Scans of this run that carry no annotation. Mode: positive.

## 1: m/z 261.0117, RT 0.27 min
ms2 = [(80.9491, 100), (82.9461, 24), (203.0546, 25)]

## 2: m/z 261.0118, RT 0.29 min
ms2 = [(80.9494, 100), (82.9459, 31), (91.0562, 2), (135.0020, 2), (150.0112, 2), (150.9770, 4), (165.0140, 3), (203.0541, 25), (241.1124, 2)]

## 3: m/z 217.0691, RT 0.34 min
ms2 = [(77.0045, 8), (84.9619, 12), (100.9919, 9), (118.0842, 7), (122.9488, 9), (128.9847, 10), (141.0939, 8), (153.9470, 8), (156.9899, 7), (165.0051, 8), (172.9730, 10), (174.9864, 26), (182.0284, 8), (190.9884, 8), (192.0082, 8), (201.0177, 9), (211.0221, 7), (217.0703, 100)]

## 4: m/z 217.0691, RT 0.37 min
ms2 = [(84.9698, 7), (95.0135, 10), (100.9925, 7), (110.9905, 7), (119.0050, 9), (128.9842, 14), (144.0000, 12), (146.9979, 15), (162.0106, 7), (165.0097, 11), (173.0982, 6), (174.9924, 12), (177.0081, 12), (183.0200, 6), (189.0525, 9), (191.0287, 7), (193.0036, 16), (217.0684, 100)]

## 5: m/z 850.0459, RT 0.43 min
ms2 = [(162.9648, 4), (168.9488, 5), (175.9884, 4), (203.0528, 8), (228.9104, 8), (236.9599, 4), (299.9320, 8), (339.9469, 4), (357.9603, 4), (471.9527, 5), (543.9581, 6), (563.9763, 6), (591.9553, 4), (655.9666, 4), (675.9878, 8), (807.9969, 100), (808.9925, 15), (850.0466, 18)]

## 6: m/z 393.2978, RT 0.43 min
ms2 = [(111.0399, 6), (136.0689, 7), (137.0474, 11), (149.0239, 18), (156.9840, 11), (174.9985, 6), (182.9338, 6), (193.0004, 8), (220.9634, 6), (228.9783, 6), (258.9406, 7), (277.1300, 6), (293.9578, 6), (307.2084, 6), (347.1922, 6), (365.1206, 6), (377.0086, 7), (393.3002, 100)]

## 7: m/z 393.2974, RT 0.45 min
ms2 = [(149.0264, 5), (150.0568, 5), (168.9098, 6), (172.9800, 5), (174.8988, 5), (180.9077, 8), (184.9878, 8), (198.8979, 6), (214.9232, 7), (223.9558, 8), (250.0835, 6), (258.9739, 5), (268.0941, 5), (282.0002, 7), (293.0053, 6), (317.0445, 6), (340.9919, 11), (393.2943, 100)]

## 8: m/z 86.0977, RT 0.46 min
ms2 = [(84.9613, 20), (85.0327, 10), (86.0601, 13), (86.0973, 100)]

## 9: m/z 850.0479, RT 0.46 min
ms2 = [(212.9201, 5), (228.9236, 7), (233.1151, 4), (245.9392, 5), (247.9259, 4), (248.9207, 5), (265.0181, 4), (299.9240, 12), (422.9596, 4), (620.4480, 4), (632.8902, 4), (675.9882, 4), (677.9879, 5), (807.8619, 5), (808.0010, 100), (808.6468, 4), (808.9981, 18), (850.0391, 21)]

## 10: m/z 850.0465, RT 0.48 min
ms2 = [(217.9075, 3), (227.9239, 4), (243.9426, 9), (245.9368, 4), (338.9323, 4), (370.9816, 3), (431.9500, 4), (460.9857, 7), (541.9494, 3), (543.9556, 6), (583.9659, 3), (590.3688, 3), (635.9634, 4), (641.3580, 4), (808.0026, 100), (808.0911, 5), (809.0046, 16), (850.0487, 13)]

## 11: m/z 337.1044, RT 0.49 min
ms2 = [(135.0192, 15), (153.0023, 16), (159.0261, 14), (161.9691, 14), (186.0101, 19), (187.0437, 15), (189.0068, 16), (193.0032, 20), (219.0018, 18), (221.9553, 15), (232.0972, 15), (249.0046, 15), (250.9997, 16), (252.9977, 15), (258.9967, 15), (260.1034, 17), (319.1556, 15), (337.1062, 100)]

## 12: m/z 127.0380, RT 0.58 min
ms2 = [(80.9348, 8), (80.9949, 7), (82.9475, 5), (84.0208, 9), (84.9606, 100), (85.0665, 8), (88.0212, 2), (93.0035, 6), (100.0759, 6), (102.9711, 11), (108.9945, 8), (109.0662, 7), (110.9753, 6), (127.0410, 71)]

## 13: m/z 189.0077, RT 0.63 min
ms2 = [(84.9599, 100), (97.9713, 21), (105.9608, 24), (113.9662, 15), (119.0039, 23), (121.9663, 46), (125.9859, 24), (131.9624, 17), (144.9587, 28), (144.9813, 26), (147.9984, 15), (151.0325, 15), (159.9711, 51), (161.0147, 18), (162.9902, 19), (164.9907, 20), (167.9706, 16), (179.0233, 58)]

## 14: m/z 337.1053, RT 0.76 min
ms2 = [(84.9570, 10), (149.0190, 9), (164.9759, 13), (174.9782, 9), (178.8816, 12), (196.0197, 10), (246.0086, 10), (267.0533, 13), (283.0297, 14), (292.1147, 9), (298.8936, 9), (303.0591, 11), (306.0019, 9), (306.9147, 9), (311.9960, 16), (316.9916, 13), (326.1429, 9), (337.1039, 100)]

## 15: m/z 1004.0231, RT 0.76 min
ms2 = [(83.0218, 27), (115.0357, 9), (159.0721, 9), (167.0274, 15), (312.8594, 14), (344.8977, 8), (374.7111, 8), (403.8534, 7), (474.3697, 10), (519.3813, 14), (584.8986, 9), (622.0345, 9), (703.9049, 11), (777.2547, 9), (829.3735, 10), (943.9915, 100), (945.0090, 19), (962.2556, 8)]

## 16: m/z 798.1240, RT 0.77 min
ms2 = [(131.1704, 3), (140.0497, 3), (160.0768, 100), (161.0781, 12), (162.0813, 3), (177.1046, 58), (178.1090, 12), (195.0197, 3), (212.9201, 2), (246.9231, 2), (476.8864, 3), (622.0247, 8), (622.8027, 3), (623.0395, 3), (691.8900, 2), (693.9770, 3), (705.9819, 5), (761.1281, 3)]

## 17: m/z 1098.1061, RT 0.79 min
ms2 = [(117.0572, 3), (132.0809, 3), (153.0681, 3), (160.0767, 100), (161.0807, 12), (177.1030, 97), (178.0415, 4), (178.1034, 10), (181.0837, 3), (182.9466, 3), (340.9198, 3), (561.9476, 3), (644.0185, 6), (704.6319, 3), (730.0333, 3), (772.7588, 4), (910.1220, 5), (922.0002, 7)]

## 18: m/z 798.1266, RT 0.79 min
ms2 = [(132.0806, 4), (160.0756, 100), (161.0804, 19), (177.1057, 43), (178.1096, 6), (226.9206, 3), (253.0388, 4), (269.9249, 4), (352.9351, 4), (411.7093, 3), (478.0090, 5), (513.8748, 6), (552.7137, 4), (555.8828, 4), (605.3647, 4), (622.0311, 23), (673.7024, 5), (720.8376, 4)]

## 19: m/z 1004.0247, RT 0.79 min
ms2 = [(83.0213, 14), (84.0840, 14), (84.9597, 8), (400.8449, 9), (422.3778, 14), (525.6555, 10), (590.7484, 11), (709.7886, 12), (740.7561, 9), (789.9787, 10), (808.7524, 11), (836.2113, 16), (922.0103, 16), (928.9328, 8), (943.9972, 100), (944.9969, 64), (945.1944, 8), (946.0256, 15)]

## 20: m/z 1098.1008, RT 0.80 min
ms2 = [(132.0818, 4), (135.0006, 3), (137.0486, 4), (144.0459, 3), (160.0767, 100), (160.1042, 4), (161.0784, 12), (177.0098, 3), (177.0800, 5), (177.1035, 61), (178.1042, 9), (180.9594, 3), (181.0875, 4), (646.8200, 3), (867.2090, 3), (893.7549, 3), (943.9850, 4), (1082.0438, 3)]

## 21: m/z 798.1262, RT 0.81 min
ms2 = [(131.0070, 7), (133.0875, 5), (143.0821, 5), (160.0757, 75), (161.0793, 19), (177.1040, 100), (178.0925, 5), (178.1144, 6), (267.9808, 5), (381.9385, 6), (419.0081, 6), (425.7844, 5), (434.9791, 6), (534.9997, 5), (570.8261, 6), (608.9727, 10), (622.0311, 9), (707.8296, 5)]

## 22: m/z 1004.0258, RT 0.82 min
ms2 = [(135.8605, 9), (180.9222, 10), (370.8208, 13), (426.8016, 9), (452.3385, 8), (502.8985, 9), (502.9881, 9), (629.7886, 9), (677.9750, 11), (685.6179, 11), (797.6797, 9), (800.7780, 9), (826.7067, 14), (869.1230, 13), (943.9862, 100), (944.1827, 12), (944.9933, 30), (945.0678, 10)]

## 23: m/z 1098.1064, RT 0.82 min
ms2 = [(133.0675, 4), (133.0834, 4), (160.0760, 100), (161.0794, 8), (162.0793, 6), (177.0058, 6), (177.1023, 56), (179.0654, 4), (307.0912, 6), (354.9711, 4), (451.9610, 5), (585.8495, 4), (677.9618, 4), (824.6250, 4), (856.7172, 5), (882.0194, 8), (883.3091, 5), (922.0019, 12)]

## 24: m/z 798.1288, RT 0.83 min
ms2 = [(116.0421, 4), (117.0607, 4), (130.0659, 6), (136.0629, 4), (160.0765, 100), (161.0789, 10), (176.0535, 4), (177.1017, 63), (178.1071, 7), (239.9534, 5), (291.8385, 6), (394.9736, 4), (474.8493, 4), (508.8631, 4), (564.0894, 5), (582.0188, 7), (622.0137, 6), (644.0084, 5)]

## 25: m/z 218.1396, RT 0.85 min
ms2 = [(83.0865, 14), (84.9604, 22), (85.9647, 14), (88.9527, 13), (125.9858, 26), (131.0037, 14), (139.9823, 11), (143.9968, 30), (145.1022, 14), (149.9855, 9), (154.9382, 14), (157.0462, 10), (159.0635, 14), (181.9789, 11), (188.9268, 14), (198.9803, 9), (209.0371, 13), (218.1407, 100)]

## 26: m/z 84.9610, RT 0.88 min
ms2 = [(84.9613, 100)]

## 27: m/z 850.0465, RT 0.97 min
ms2 = [(162.9666, 7), (196.0013, 7), (210.9238, 10), (225.9344, 7), (228.9109, 14), (307.9833, 8), (319.9377, 10), (338.9286, 8), (339.9508, 7), (519.3317, 9), (564.2097, 7), (660.7623, 6), (675.9951, 7), (676.9849, 7), (807.9154, 10), (807.9987, 100), (809.0024, 36), (850.0424, 40)]

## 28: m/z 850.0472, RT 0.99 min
ms2 = [(152.0566, 5), (159.0272, 5), (225.9291, 9), (236.9578, 5), (245.9371, 8), (269.9269, 5), (299.9206, 5), (319.9363, 12), (356.7628, 5), (431.9503, 5), (543.9509, 5), (655.9757, 4), (675.9839, 7), (712.7436, 5), (808.0003, 100), (809.0027, 18), (810.0156, 6), (850.0513, 11)]

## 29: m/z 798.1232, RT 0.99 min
ms2 = [(115.0546, 2), (160.0764, 100), (161.0787, 8), (174.0263, 2), (177.1040, 42), (178.1053, 9), (204.9780, 2), (243.9307, 2), (415.8119, 2), (517.7037, 2), (622.0325, 13), (623.0274, 2)]

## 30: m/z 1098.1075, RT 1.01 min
ms2 = [(160.0763, 100), (161.0790, 13), (177.1026, 72), (178.1079, 9), (673.3668, 2), (677.9647, 3), (768.5755, 2), (921.9460, 2), (922.0143, 5)]

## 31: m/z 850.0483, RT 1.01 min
ms2 = [(153.0010, 4), (227.9229, 6), (248.9148, 9), (257.9495, 4), (266.9246, 5), (268.9248, 4), (310.0129, 4), (337.9460, 5), (342.9371, 6), (553.8374, 5), (579.0813, 4), (596.9174, 4), (613.8596, 4), (676.9845, 5), (807.9985, 100), (808.9995, 11), (810.0118, 7), (850.0414, 13)]

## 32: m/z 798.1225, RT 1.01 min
ms2 = [(117.0527, 2), (132.0460, 2), (132.0795, 2), (160.0764, 100), (161.0775, 11), (176.0640, 2), (177.1022, 58), (178.1070, 5), (205.9207, 2), (227.9336, 2), (247.9325, 3), (287.9480, 2), (291.0642, 3), (446.8762, 2), (557.5058, 2), (585.6879, 2), (615.7106, 3), (622.0204, 17)]

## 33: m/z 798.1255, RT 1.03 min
ms2 = [(132.0819, 4), (160.0766, 100), (161.0808, 8), (162.0838, 2), (177.1032, 41), (178.1082, 13), (179.1101, 3), (540.0070, 4), (622.0240, 10), (623.0550, 3), (705.9810, 3)]

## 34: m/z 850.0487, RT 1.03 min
ms2 = [(115.0359, 5), (122.0562, 4), (159.0293, 7), (175.9890, 8), (187.9921, 5), (215.9710, 4), (228.9096, 8), (229.9219, 5), (244.9224, 5), (246.9376, 4), (253.1257, 5), (498.8085, 4), (583.9724, 6), (675.9734, 10), (808.0012, 100), (808.9805, 7), (809.0329, 12), (850.0429, 23)]

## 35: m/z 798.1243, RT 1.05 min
ms2 = [(160.0772, 100), (161.0782, 10), (177.0088, 2), (177.1020, 55), (178.1100, 10), (622.0270, 17)]

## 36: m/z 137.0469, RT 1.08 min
ms2 = [(90.9489, 15), (94.0416, 11), (94.0640, 11), (100.9335, 25), (110.0373, 5), (114.9656, 11), (118.9434, 11), (119.0348, 4), (124.9321, 4), (128.9381, 12), (134.9995, 8), (137.0462, 100)]

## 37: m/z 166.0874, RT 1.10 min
ms2 = [(84.9612, 29), (105.9625, 4), (107.0562, 3), (118.9447, 4), (120.0818, 100), (121.0854, 9), (125.9849, 3), (130.9661, 4), (136.9523, 3), (138.9617, 2), (146.9372, 2), (147.9331, 3), (148.9747, 4), (149.0607, 3), (149.9701, 3), (166.0877, 37)]

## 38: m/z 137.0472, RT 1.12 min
ms2 = [(90.9488, 5), (100.9324, 4), (105.9364, 5), (108.9959, 5), (118.9446, 37), (120.9377, 4), (127.0329, 7), (128.9373, 9), (134.9397, 5), (137.0479, 100)]

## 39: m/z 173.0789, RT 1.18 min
ms2 = [(80.9307, 18), (82.9482, 9), (84.9597, 100), (103.9744, 8), (125.9901, 53), (126.9487, 25), (126.9906, 12), (127.9667, 11), (130.9658, 9), (131.9293, 13), (134.9788, 10), (143.9996, 29), (153.9530, 15), (154.9312, 8), (155.0044, 13), (155.9461, 12), (162.0044, 15), (173.0792, 81)]

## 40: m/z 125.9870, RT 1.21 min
ms2 = [(84.0148, 4), (84.9385, 3), (84.9614, 100), (85.9631, 2), (95.0557, 2), (99.0046, 2), (101.9912, 2), (102.9720, 15), (106.9448, 5), (110.9723, 2), (111.9795, 2), (120.9810, 4), (121.0153, 3), (125.9844, 5)]

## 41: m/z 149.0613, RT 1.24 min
ms2 = [(84.9611, 100), (90.9051, 5), (102.9707, 15), (103.0553, 9), (105.9658, 16), (106.9416, 5), (107.0494, 9), (112.9220, 5), (116.9686, 6), (120.9837, 8), (123.9649, 11), (130.9381, 5), (130.9682, 5), (131.0014, 8), (131.9751, 5), (132.0009, 8), (133.9552, 5), (149.0588, 6)]

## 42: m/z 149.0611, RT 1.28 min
ms2 = [(79.0545, 6), (84.9251, 3), (84.9608, 100), (86.9571, 3), (99.0050, 6), (102.9706, 21), (103.0534, 5), (105.0729, 4), (105.9641, 20), (120.9830, 8), (121.0313, 3), (121.9657, 5), (128.9668, 4), (130.9662, 16), (131.0021, 9), (131.0515, 7), (132.0009, 4), (149.0611, 17)]

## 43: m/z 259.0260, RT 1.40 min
ms2 = [(107.9482, 17), (128.9380, 19), (129.0514, 18), (131.0009, 15), (149.0131, 43), (166.9779, 41), (168.9690, 16), (183.9100, 14), (184.9916, 25), (188.0261, 19), (200.9644, 15), (200.9844, 17), (223.0479, 100), (231.0204, 17), (234.9166, 21), (244.9066, 15), (252.8662, 19), (259.0271, 25)]

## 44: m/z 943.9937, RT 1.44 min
ms2 = [(343.8778, 5), (427.9004, 6), (502.7706, 7), (514.8246, 5), (519.5286, 6), (548.6826, 5), (553.7556, 6), (557.6569, 8), (564.8458, 6), (565.9721, 5), (591.1803, 5), (648.1754, 6), (742.7942, 8), (745.4260, 5), (757.2158, 6), (787.8926, 5), (814.6315, 5), (943.9911, 100)]

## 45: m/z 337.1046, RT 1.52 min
ms2 = [(114.9881, 18), (131.0002, 20), (140.9603, 16), (146.9739, 17), (147.1226, 14), (160.0596, 15), (167.0190, 15), (178.0018, 19), (217.0722, 15), (233.0232, 18), (243.0194, 15), (244.9556, 26), (250.0727, 14), (253.0334, 16), (258.8642, 15), (262.9673, 14), (266.0597, 14), (337.1013, 100)]

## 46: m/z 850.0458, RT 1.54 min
ms2 = [(98.9979, 5), (150.9608, 6), (153.0041, 5), (173.9930, 7), (207.9565, 6), (229.9203, 5), (231.0591, 4), (248.9125, 5), (298.9113, 6), (472.9452, 5), (627.9561, 4), (653.8206, 5), (655.9921, 5), (675.9915, 10), (759.0427, 4), (808.0016, 100), (808.9999, 26), (850.0457, 11)]

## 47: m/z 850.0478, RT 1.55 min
ms2 = [(227.0914, 5), (227.9265, 6), (236.9612, 4), (237.9769, 4), (245.9389, 12), (319.9395, 7), (321.9317, 4), (330.9483, 4), (359.9394, 10), (632.2426, 4), (666.8267, 6), (675.9897, 5), (693.9994, 7), (732.2412, 5), (807.9976, 100), (809.0070, 20), (810.0004, 5), (850.0422, 17)]

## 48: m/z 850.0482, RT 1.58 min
ms2 = [(208.9220, 7), (227.9270, 11), (232.9263, 7), (248.9182, 11), (269.1021, 8), (319.9374, 12), (324.3950, 7), (409.8213, 8), (492.9820, 6), (498.4398, 7), (543.9709, 15), (563.9677, 9), (640.4860, 9), (675.9844, 20), (707.4706, 6), (807.9959, 100), (809.0086, 7), (850.0473, 34)]

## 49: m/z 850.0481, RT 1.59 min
ms2 = [(155.9858, 11), (245.9347, 11), (251.9099, 6), (274.9808, 6), (305.9279, 6), (318.3510, 7), (319.9305, 5), (329.9725, 6), (406.1030, 7), (429.4282, 6), (431.9787, 6), (460.9981, 6), (500.9945, 6), (543.9888, 7), (675.9659, 12), (685.2072, 6), (808.0065, 100), (809.0027, 31)]

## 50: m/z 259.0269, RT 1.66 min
ms2 = [(121.1003, 22), (129.1293, 17), (131.0022, 100), (144.9610, 18), (149.0154, 27), (167.0233, 13), (173.0072, 13), (175.0738, 14), (184.9925, 60), (190.9980, 13), (201.9151, 13), (216.9860, 14), (217.9300, 19), (223.0463, 37), (224.0533, 26), (231.0085, 12), (241.0591, 13), (259.0279, 14)]

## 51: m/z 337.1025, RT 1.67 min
ms2 = [(117.0107, 11), (151.1497, 12), (160.0751, 17), (162.9379, 9), (186.0137, 12), (206.9972, 10), (244.9575, 11), (258.8972, 10), (265.0759, 12), (271.1609, 9), (277.0869, 9), (277.2158, 26), (285.1239, 14), (296.2082, 11), (313.1951, 10), (324.9109, 11), (334.3059, 18), (337.1048, 100)]

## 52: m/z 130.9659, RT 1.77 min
ms2 = [(84.9614, 100), (86.9441, 4), (88.9553, 8), (89.9448, 5), (99.0198, 5), (100.0332, 4), (102.0260, 5), (102.9465, 3), (102.9687, 6), (103.9746, 4), (111.0454, 3), (112.9572, 3), (113.9639, 8), (115.0770, 4), (117.0376, 3), (117.9945, 5), (120.9803, 7), (121.0420, 3)]

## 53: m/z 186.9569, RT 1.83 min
ms2 = [(97.9714, 63), (105.9376, 29), (111.9710, 15), (113.9663, 65), (117.9365, 18), (118.9385, 23), (128.9508, 31), (131.9728, 29), (141.9600, 100), (147.9793, 19), (149.0258, 18), (155.9753, 16), (159.9717, 83), (163.0119, 16), (163.9409, 67), (169.0907, 19), (174.9663, 15), (181.9483, 42)]

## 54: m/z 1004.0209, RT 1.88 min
ms2 = [(83.0239, 8), (348.7954, 12), (405.0230, 8), (411.9168, 8), (419.7068, 9), (452.8622, 9), (485.5749, 11), (578.9003, 6), (622.0238, 8), (644.0197, 12), (669.7441, 7), (702.8301, 8), (834.8526, 8), (863.5471, 7), (943.8788, 6), (943.9919, 100), (945.0150, 34), (945.9857, 7)]

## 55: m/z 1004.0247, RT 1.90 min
ms2 = [(83.0213, 10), (84.0830, 6), (84.9604, 5), (115.0380, 5), (246.9387, 6), (264.9341, 7), (268.9862, 4), (328.8346, 5), (462.9028, 5), (609.6574, 4), (616.7557, 6), (662.3179, 5), (700.4458, 5), (771.7103, 5), (792.8520, 7), (925.5837, 5), (943.9924, 100), (944.9967, 21)]

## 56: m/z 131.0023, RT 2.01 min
ms2 = [(84.0159, 7), (84.9614, 100), (85.9623, 7), (86.0586, 2), (86.9428, 8), (88.9505, 6), (93.0202, 6), (102.9786, 5), (107.9500, 6), (112.9981, 7), (113.0614, 6), (114.0290, 6)]

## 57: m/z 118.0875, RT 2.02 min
ms2 = [(80.9443, 3), (89.0350, 2), (90.9453, 3), (96.0293, 3), (98.9594, 4), (100.9333, 5), (106.0296, 3), (115.9642, 2), (118.0873, 100)]

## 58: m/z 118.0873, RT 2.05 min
ms2 = [(90.9482, 6), (93.0379, 3), (100.9298, 3), (108.9606, 4), (118.0878, 100)]

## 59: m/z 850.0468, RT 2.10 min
ms2 = [(132.9963, 5), (176.9920, 4), (243.9376, 5), (299.9355, 4), (319.9622, 5), (471.9630, 5), (478.0170, 5), (481.9603, 4), (538.8173, 4), (552.1355, 6), (606.9269, 5), (608.7839, 5), (624.1252, 6), (675.9767, 14), (807.9996, 100), (808.9968, 17), (845.9839, 4), (850.0471, 7)]

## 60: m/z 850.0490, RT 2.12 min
ms2 = [(116.0409, 5), (185.9517, 11), (211.9483, 5), (244.9565, 5), (260.9834, 5), (451.9535, 6), (471.9204, 5), (517.2513, 5), (563.9666, 5), (565.0154, 5), (590.7478, 5), (599.8414, 5), (622.0313, 5), (675.9622, 10), (703.6797, 5), (808.0005, 100), (809.0097, 14), (850.0485, 24)]

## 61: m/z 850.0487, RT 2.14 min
ms2 = [(115.0391, 8), (165.9382, 8), (167.9374, 8), (182.9696, 7), (227.9250, 10), (233.9833, 10), (435.4706, 8), (451.9466, 10), (497.2433, 8), (499.9745, 11), (544.2473, 8), (612.6697, 8), (627.7700, 7), (675.9850, 8), (807.8007, 8), (808.0056, 100), (809.0021, 25), (850.0499, 31)]

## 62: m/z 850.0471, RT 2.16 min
ms2 = [(131.9580, 8), (153.9900, 5), (175.9892, 5), (243.9502, 7), (244.9776, 6), (280.9626, 6), (369.9650, 6), (401.8752, 6), (451.9519, 8), (546.8893, 5), (564.9478, 5), (675.9630, 10), (676.9698, 6), (684.6638, 8), (696.7296, 5), (808.0000, 100), (809.0194, 8), (850.0464, 17)]

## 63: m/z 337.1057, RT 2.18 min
ms2 = [(112.9047, 15), (170.8264, 11), (170.9380, 14), (180.9070, 15), (195.0241, 13), (200.8646, 11), (208.8837, 11), (227.9239, 11), (242.9799, 13), (244.9530, 18), (253.0136, 11), (262.9501, 12), (263.0204, 13), (280.9529, 15), (285.1713, 19), (291.0591, 11), (313.0396, 11), (337.1068, 100)]

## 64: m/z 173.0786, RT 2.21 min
ms2 = [(84.9615, 100), (85.0279, 13), (100.9911, 13), (108.9294, 16), (109.9596, 16), (113.0500, 11), (126.9408, 18), (128.9459, 12), (136.9472, 11), (143.9798, 12), (144.0020, 22), (144.9583, 13), (152.9758, 10), (153.9513, 38), (154.9187, 12), (154.9482, 13), (155.0115, 10), (162.0100, 13)]

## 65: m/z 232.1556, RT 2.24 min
ms2 = [(84.9598, 5), (85.0309, 22), (115.9381, 4), (137.0971, 5), (143.9590, 4), (156.9906, 4), (164.9832, 16), (173.0828, 7), (190.1267, 5), (191.9430, 5), (198.9239, 5), (207.9674, 4), (209.9791, 4), (211.9969, 5), (212.9039, 4), (213.9200, 10), (217.1190, 5), (232.1563, 100)]

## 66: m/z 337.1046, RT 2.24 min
ms2 = [(129.0561, 64), (144.9643, 87), (151.0115, 60), (174.8856, 33), (175.1111, 84), (203.0767, 71), (204.8875, 76), (222.8888, 100), (226.8684, 38), (239.9505, 84), (260.8612, 58), (260.9971, 53), (261.9785, 49), (263.0125, 53), (275.9438, 62), (290.8847, 67), (293.1290, 60), (335.1490, 38)]

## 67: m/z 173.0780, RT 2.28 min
ms2 = [(84.9606, 100), (90.9029, 16), (98.9436, 14), (108.9390, 8), (109.9619, 10), (116.9672, 8), (126.9372, 22), (131.0715, 9), (131.9783, 9), (143.9979, 18), (144.9653, 8), (144.9970, 8), (148.0574, 9), (153.9519, 13), (155.1113, 11), (162.0071, 14), (167.0410, 11), (173.0819, 48)]

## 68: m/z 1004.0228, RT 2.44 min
ms2 = [(84.0819, 6), (210.9146, 9), (279.9197, 7), (329.1902, 6), (446.7494, 7), (535.5765, 7), (560.7974, 7), (646.6730, 7), (752.7366, 11), (784.5612, 5), (789.9874, 8), (801.4011, 6), (809.3138, 10), (816.8044, 7), (922.0035, 7), (943.9936, 100), (944.9986, 24), (945.9879, 7)]

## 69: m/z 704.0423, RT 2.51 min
ms2 = [(86.0976, 7), (210.9633, 5), (220.8971, 5), (228.9000, 7), (230.9063, 6), (323.8568, 9), (448.8880, 6), (505.8224, 5), (562.9785, 9), (579.9882, 5), (586.7928, 7), (596.2855, 6), (603.0284, 6), (622.0350, 5), (641.7657, 8), (644.0203, 100), (645.0115, 14), (646.0302, 11)]

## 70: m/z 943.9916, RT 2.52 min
ms2 = [(159.0181, 6), (224.8906, 6), (308.9332, 5), (529.1296, 3), (549.5324, 5), (602.7667, 6), (632.7167, 3), (653.8855, 7), (660.3235, 7), (726.0206, 3), (728.6365, 3), (746.6640, 5), (758.2112, 6), (913.1285, 6), (943.9844, 100)]

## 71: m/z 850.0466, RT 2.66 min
ms2 = [(203.9675, 6), (227.9258, 8), (230.9352, 8), (238.9635, 7), (310.9605, 5), (317.9367, 5), (339.9365, 7), (471.9518, 5), (518.8818, 5), (628.8221, 6), (655.9741, 6), (657.0109, 5), (675.9824, 6), (682.9155, 5), (696.9702, 7), (807.9990, 100), (809.0038, 14), (809.9946, 10)]

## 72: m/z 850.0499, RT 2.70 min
ms2 = [(227.9275, 22), (228.9333, 6), (237.9374, 6), (245.9392, 7), (254.9667, 8), (267.0089, 7), (269.9293, 6), (318.9217, 6), (319.9343, 6), (385.8955, 6), (471.9545, 10), (551.9631, 6), (616.1781, 6), (675.9800, 7), (807.9984, 100), (809.0021, 7), (811.0118, 6), (847.3038, 6)]

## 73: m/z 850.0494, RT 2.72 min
ms2 = [(153.9864, 5), (227.9228, 5), (243.9436, 12), (257.9510, 5), (317.9442, 6), (351.2963, 5), (451.9565, 7), (583.9861, 10), (626.6891, 5), (646.5153, 6), (646.8475, 5), (654.5225, 5), (675.9714, 12), (702.7567, 5), (808.0051, 100), (809.0022, 22), (810.0127, 8), (850.0572, 17)]

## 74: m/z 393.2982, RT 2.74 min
ms2 = [(116.9623, 13), (130.9986, 11), (158.9263, 11), (174.9026, 15), (191.1460, 13), (247.8524, 14), (249.1261, 16), (266.9092, 11), (286.9159, 19), (300.9946, 13), (302.0068, 11), (310.2137, 18), (325.8568, 15), (347.9034, 12), (349.4090, 16), (363.1740, 11), (387.2719, 11), (393.3012, 100)]

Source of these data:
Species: Mus musculus
Acquired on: maXis 4G
Preparation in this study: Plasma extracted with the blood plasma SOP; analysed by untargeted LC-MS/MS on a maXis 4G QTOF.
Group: germ-free mouse
Project: Nobel twin study blood plasma
